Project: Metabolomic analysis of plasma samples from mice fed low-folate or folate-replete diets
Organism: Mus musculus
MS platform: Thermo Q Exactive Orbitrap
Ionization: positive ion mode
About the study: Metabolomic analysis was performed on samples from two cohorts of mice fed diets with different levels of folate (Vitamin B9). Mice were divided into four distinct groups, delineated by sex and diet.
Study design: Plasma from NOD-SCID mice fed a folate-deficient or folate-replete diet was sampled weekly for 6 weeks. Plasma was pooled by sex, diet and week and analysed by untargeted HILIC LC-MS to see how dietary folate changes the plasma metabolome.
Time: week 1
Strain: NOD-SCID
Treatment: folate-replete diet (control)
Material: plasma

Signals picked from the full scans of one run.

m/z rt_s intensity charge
115.111 105 1.2e6 -
550.387 106 4.5e6 -
239.164 106 4.3e6 1
149.023 106 1.9e6 -
219.195 106 1.7e6 -
838.626 106 1.3e6 -
704.576 107 2.2e6 -
185.076 107 1.7e6 -
84.508 108 2.4e6 -
568.339 109 6.7e7 1
280.136 109 5.5e6 -
548.373 109 5.0e6 -
426.357 109 2.0e6 1
520.372 109 1.5e6 -
524.371 110 1.8e8 1
544.340 110 1.4e8 1
546.356 110 3.0e7 1
184.073 110 2.8e7 -
789.615 110 8.5e6 -
542.323 110 8.1e6 1
125.000 110 4.8e6 -
526.292 110 2.5e6 1
156.138 110 2.0e6 -
480.309 110 1.9e6 -
551.391 110 1.4e6 -
253.143 110 1.4e6 -
520.339 112 3.4e8 -
522.355 112 1.8e8 1
191.164 112 9.8e7 1
115.112 112 2.6e7 1
173.154 112 6.4e6 1
510.355 112 5.2e6 -
502.293 112 3.5e6 1
508.339 112 2.1e6 1
100.076 112 2.1e6 -
538.387 112 2.0e6 -
87.398 112 1.2e6 -
478.329 112 1.1e6 -
208.191 113 3.1e6 -
549.375 113 1.6e6 -
158.154 113 1.3e6 -
400.341 114 1.7e6 1
398.326 114 1.3e6 -
115.112 115 1.6e7 -
518.323 115 6.4e6 -
478.292 115 3.1e6 -
228.196 115 2.8e6 1
296.131 115 1.6e6 -
496.339 116 3.8e8 1
521.343 116 9.6e7 -
237.148 116 3.0e6 -
520.380 116 1.8e6 -
251.185 116 1.4e6 -
254.211 116 1.2e6 -
494.324 117 2.0e7 1
482.324 117 3.7e6 1
482.360 117 2.1e6 1
564.358 117 2.0e6 1
255.159 117 1.5e6 -
511.359 117 1.4e6 -
149.117 117 1.3e6 -
163.133 117 1.2e6 -
454.292 119 2.4e6 1
371.326 119 1.9e6 -
519.327 119 1.6e6 -
476.306 120 6.6e6 1
468.308 120 3.0e6 1
269.099 120 1.7e6 1
991.670 120 1.5e6 1
370.294 121 1.3e6 1
149.117 122 2.5e7 1
432.280 122 1.3e7 1
131.107 122 3.6e6 -
496.309 122 1.6e6 -
84.508 122 1.4e6 -
166.144 122 1.2e6 -
73.065 123 2.2e7 -
226.180 124 3.9e7 1
388.253 124 2.4e7 1
244.190 124 1.4e7 1
371.227 124 3.1e6 1
198.185 124 2.6e6 -
180.175 124 2.4e6 1
343.295 124 2.2e6 1
216.196 124 1.2e6 -
512.335 125 2.0e6 1
193.143 125 1.9e6 -
208.169 125 1.3e6 -
89.060 127 6.4e7 1
73.065 127 4.0e7 1
344.227 127 3.2e7 1
117.091 127 2.9e7 1
327.201 127 1.1e7 1
91.075 127 1.4e6 -
200.128 127 1.4e6 -
135.101 128 4.4e8 1
136.105 128 3.0e7 1
114.091 128 2.6e7 1
152.128 128 1.3e7 1
312.218 128 4.9e6 1
516.299 128 1.3e6 -
480.278 128 1.2e6 1
89.060 129 5.0e7 1
283.175 129 3.1e7 1
300.201 129 2.8e7 1
130.086 129 1.5e7 1
212.164 129 4.3e6 1
533.325 129 1.8e6 1
230.175 129 1.3e6 -
302.196 130 3.2e8 1
239.149 130 9.1e7 1
248.222 130 2.0e7 1
256.175 130 1.2e7 -
346.222 130 5.0e6 1
265.164 130 2.3e6 -
177.112 130 2.2e6 -
102.091 130 2.1e6 -
230.140 130 1.6e6 -
380.255 130 1.4e6 -
314.232 130 1.3e6 -
218.102 131 1.6e7 1
130.050 131 7.1e6 1
827.747 131 6.3e6 3
222.058 131 4.0e6 1
133.086 131 3.8e6 -
426.321 131 2.8e6 -
310.201 131 2.5e6 1
833.423 131 2.4e6 3
198.149 131 1.8e6 -
176.092 131 1.4e6 -
274.183 131 1.2e6 -
402.211 132 2.6e6 1
172.060 132 2.4e6 -
208.097 135 1.2e6 -
247.166 136 2.8e6 1
195.123 137 2.8e7 1
120.081 138 1.7e6 -
125.071 139 2.5e6 1
247.209 143 1.5e6 -
84.284 144 1.4e6 -
124.087 145 4.0e6 -
246.206 146 1.1e7 -
85.076 146 2.1e6 -
332.331 146 1.6e6 -
138.091 152 1.3e6 1
125.071 155 2.7e6 -
114.091 157 1.9e6 -
226.180 157 1.4e6 1
151.096 158 1.1e7 1
168.123 159 1.5e6 1
125.071 162 2.5e6 -
194.081 164 6.4e6 1
204.087 169 4.0e6 -
175.087 169 1.2e6 -
202.180 171 1.9e8 1
158.045 171 1.4e6 -
130.065 172 1.4e6 -
162.076 174 1.4e6 -
202.171 175 1.3e6 1
202.172 175 1.2e6 1
124.059 176 1.6e6 -
171.113 179 2.7e6 -
123.055 181 9.5e7 1
154.050 184 4.4e6 1
136.039 184 3.8e6 1
190.050 185 1.4e6 -
246.170 188 4.4e6 1
247.107 190 2.8e6 1
125.071 190 2.7e6 -
153.066 191 1.9e7 1
130.086 197 4.3e6 1
146.980 197 3.3e6 -
148.097 197 2.0e6 1
170.117 198 1.4e6 -
125.071 204 2.5e6 -
124.087 206 4.8e6 -
154.061 209 3.0e6 -
134.081 212 7.8e6 1
116.071 212 2.9e6 1
125.071 213 2.3e6 -
106.086 213 2.3e6 1
286.103 213 1.6e6 1
112.050 213 1.2e6 -
154.061 214 3.9e6 -
233.092 214 1.2e6 1
233.157 219 3.1e6 1
124.087 221 3.3e6 -
125.071 221 2.2e6 -
232.154 222 2.6e7 -
121.040 222 1.5e6 1
168.066 231 3.3e6 1
150.055 231 2.8e6 1
124.087 231 2.8e6 -
85.076 236 1.3e6 -
124.087 239 2.8e6 -
206.081 240 2.1e6 1
137.046 241 1.9e6 1
134.060 244 9.2e6 1
224.092 249 1.2e6 1
125.071 256 2.4e6 -
